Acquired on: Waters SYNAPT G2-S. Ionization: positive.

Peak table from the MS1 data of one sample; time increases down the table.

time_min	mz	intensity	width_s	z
12.77	284.337	1.5e4	12	-
12.77	787.509	1.8e3	4	1
12.77	413.332	1.1e3	7	-
12.77	343.303	1.0e3	29	-
12.77	343.271	5.7e2	10	-
12.77	788.560	3.3e3	58	-
12.77	815.573	1.3e3	22	-
12.77	928.545	1.2e3	6	-
12.77	628.587	1.0e3	35	-
12.77	606.560	8.6e2	30	-
12.77	599.520	5.7e2	3	-
12.78	790.573	5.7e2	2	-
12.78	341.313	8.2e3	123	1
12.78	836.560	4.0e3	52	1
12.78	285.340	3.2e3	11	1
12.78	575.516	2.8e3	80	-
12.78	645.558	1.4e3	28	-
12.78	815.583	1.1e3	12	-
12.78	361.281	8.9e2	6	-
12.78	794.604	7.4e2	3	-
12.79	652.552	3.0e3	90	-
12.79	551.345	1.5e3	9	-
12.79	391.350	1.3e3	9	-
12.79	413.301	8.0e2	16	-
12.79	282.286	6.5e2	27	-
12.79	429.310	6.1e2	6	-
12.79	415.330	5.9e2	16	-
12.79	579.336	2.2e3	8	1
12.79	268.271	1.5e3	10	-
12.79	283.270	1.3e3	12	-
12.82	627.508	1.4e3	39	-
12.82	601.317	9.2e2	12	1
12.82	604.612	6.4e2	9	-
12.82	947.524	6.3e2	11	-
12.86	595.374	8.5e2	11	-
12.86	457.360	7.3e2	7	-
12.86	369.361	6.7e2	15	-
12.89	435.378	8.4e2	9	-
12.89	427.317	5.8e2	13	-
12.91	324.334	1.3e3	12	-
12.95	850.529	6.5e2	5	-
12.95	858.550	5.9e2	28	-
12.95	792.688	9.5e2	41	-
12.95	628.504	8.4e2	13	-
12.95	605.492	5.9e2	17	-
12.96	583.337	1.4e3	62	-
12.96	839.586	1.1e3	7	-
12.96	496.434	8.6e2	11	-
12.96	628.619	7.2e2	5	-
12.96	627.653	3.2e3	39	-
12.96	269.232	1.7e3	41	-
12.96	945.635	1.3e3	31	-
12.96	427.399	9.1e2	12	-
12.96	932.651	8.0e2	4	-
12.96	604.618	7.5e2	12	-
12.96	491.384	6.9e2	10	-
12.96	507.320	6.5e2	10	1
12.97	540.459	9.1e2	16	-
12.97	546.417	5.9e2	4	-
12.99	465.365	7.3e2	12	-
13.00	789.562	1.6e3	8	-
13.00	808.610	9.1e2	3	-
13.00	496.429	7.8e2	3	-
13.00	928.539	7.3e2	2	-
13.00	810.543	7.0e2	18	-
13.00	907.550	5.9e2	21	-
13.01	627.548	4.3e5	119	1
13.01	812.561	2.7e4	68	1
13.01	651.548	6.5e3	117	-
13.01	493.399	1.8e3	90	-
13.01	576.520	1.4e3	23	-
13.01	343.303	1.1e3	18	-
13.01	339.297	1.1e3	37	-
13.01	603.305	9.7e2	13	-
13.01	371.335	7.3e2	53	-
13.01	457.361	6.6e2	8	-
13.01	350.262	6.2e2	12	-
13.01	384.341	6.0e2	2	-
13.01	963.816	5.8e2	18	1
13.01	329.258	5.7e2	12	-
13.01	599.516	1.0e3	9	-
13.01	860.555	8.5e2	15	-
13.01	851.523	6.6e2	14	-
13.02	283.269	1.0e3	37	-
13.02	869.580	8.5e2	11	-
13.02	600.480	6.5e2	11	-
13.02	399.335	5.7e2	14	-
13.03	619.333	8.7e2	8	1
13.03	468.388	8.2e2	15	-
13.03	584.486	7.8e2	9	-
13.03	598.349	7.2e2	7	-
13.08	887.583	8.3e3	21	1
13.08	814.569	4.8e3	65	-
13.08	240.238	2.8e3	129	-
13.08	946.641	1.1e3	15	-
13.08	663.469	6.0e2	21	-
13.12	642.566	9.6e2	20	-
13.12	512.428	9.6e2	22	-
13.12	591.508	7.3e2	13	1
13.12	598.502	5.8e2	8	-
13.13	556.455	7.5e2	10	-
13.13	935.579	7.0e2	11	-
13.13	870.576	6.8e2	15	-
13.15	512.425	7.3e2	14	1
13.18	402.366	8.2e2	14	-
13.18	513.377	7.8e2	3	-
13.18	826.579	6.7e2	21	1
13.18	494.404	6.1e2	41	-
13.18	611.362	4.7e3	11	1
13.18	839.579	1.3e3	53	-
13.18	628.515	1.2e3	5	1
13.18	251.052	1.0e3	7	-
13.18	407.344	8.7e2	6	-
13.18	580.541	6.9e2	39	-
13.19	285.341	2.6e3	15	-
13.19	633.345	2.3e3	11	1
13.19	579.334	1.5e3	8	1
13.19	850.518	1.3e3	24	-
13.19	513.384	9.4e2	8	-
13.19	589.494	8.1e2	51	-
13.19	627.723	6.3e2	3	-
13.20	601.532	1.4e3	34	1
13.20	794.601	6.9e2	5	-
13.23	927.531	1.2e3	5	-
13.23	367.342	7.4e2	24	-
13.23	565.331	6.7e2	27	-
13.23	649.316	5.7e2	8	-
13.24	665.565	7.1e2	2	-
13.24	467.383	1.4e3	41	-
13.24	468.395	1.3e3	7	1
13.24	363.319	1.1e3	10	1
13.24	615.513	8.6e2	22	-
13.25	869.571	1.3e3	40	-
13.25	788.506	1.1e3	19	-
13.25	932.550	7.3e2	26	-
13.25	595.369	5.8e2	8	-
13.25	836.560	4.0e3	18	-
13.31	927.744	7.1e2	28	1
13.31	965.830	5.9e2	10	-
13.32	400.389	6.4e2	15	-
13.36	593.351	3.1e3	7	1
13.36	790.578	5.8e2	17	-
13.37	767.682	9.3e2	9	-
13.39	615.333	1.9e3	10	1
13.40	815.577	1.3e3	18	-
13.40	651.405	1.3e3	7	1
13.40	341.104	6.7e2	5	-
13.41	549.499	6.4e2	6	-
13.41	629.498	5.8e2	4	-
13.41	945.638	1.7e3	29	-
13.42	599.509	7.3e2	7	1
13.45	788.503	1.1e3	5	-
13.46	360.370	3.0e3	12	1
13.46	850.515	1.1e3	15	-
13.47	946.629	7.3e2	9	-
13.49	614.496	8.7e2	17	-
13.49	792.693	5.9e2	9	-
13.49	658.526	5.8e2	49	-
13.53	807.603	3.2e3	25	-
13.53	945.641	1.7e3	8	-
13.55	913.577	7.0e2	10	-
13.55	570.470	5.7e2	12	1
13.60	789.511	5.7e2	30	-
13.63	133.068	2.3e3	38	1
13.63	665.562	6.2e2	28	-
13.64	161.063	9.2e3	30	1
13.64	901.536	1.2e3	12	-
13.64	633.346	1.2e3	24	-
13.66	430.398	8.9e2	13	-
13.66	629.492	6.6e2	7	-
13.69	936.585	6.4e2	27	-
13.69	383.339	2.0e3	48	-
13.69	593.351	1.9e3	9	-
13.69	913.589	1.1e3	14	-
13.69	603.306	7.9e2	14	-
13.69	947.642	7.6e2	3	-
13.69	928.738	5.8e2	12	-
13.71	615.334	1.5e3	7	1
13.71	628.597	6.3e2	5	-
13.72	815.578	1.1e3	4	-
13.72	179.074	6.9e2	17	-
13.81	625.378	3.2e3	17	1
13.81	647.360	2.5e3	15	1
13.81	927.748	8.8e2	14	-
13.81	576.512	8.4e2	8	-
13.84	312.369	6.8e2	41	-
13.84	826.575	6.7e2	31	-
13.85	360.371	1.8e3	11	-
13.86	902.548	6.9e2	14	-
13.86	688.169	6.3e2	34	-
13.86	602.535	6.3e2	29	-
13.86	526.442	6.2e2	43	-
13.87	652.552	2.3e3	36	-
13.87	614.498	8.5e2	46	-
13.87	229.092	7.8e2	13	-
13.87	384.342	7.1e2	46	-
13.87	887.749	6.2e2	45	1
13.87	665.564	6.0e2	29	-
13.87	279.238	5.8e2	63	-
13.87	951.555	5.7e2	31	-
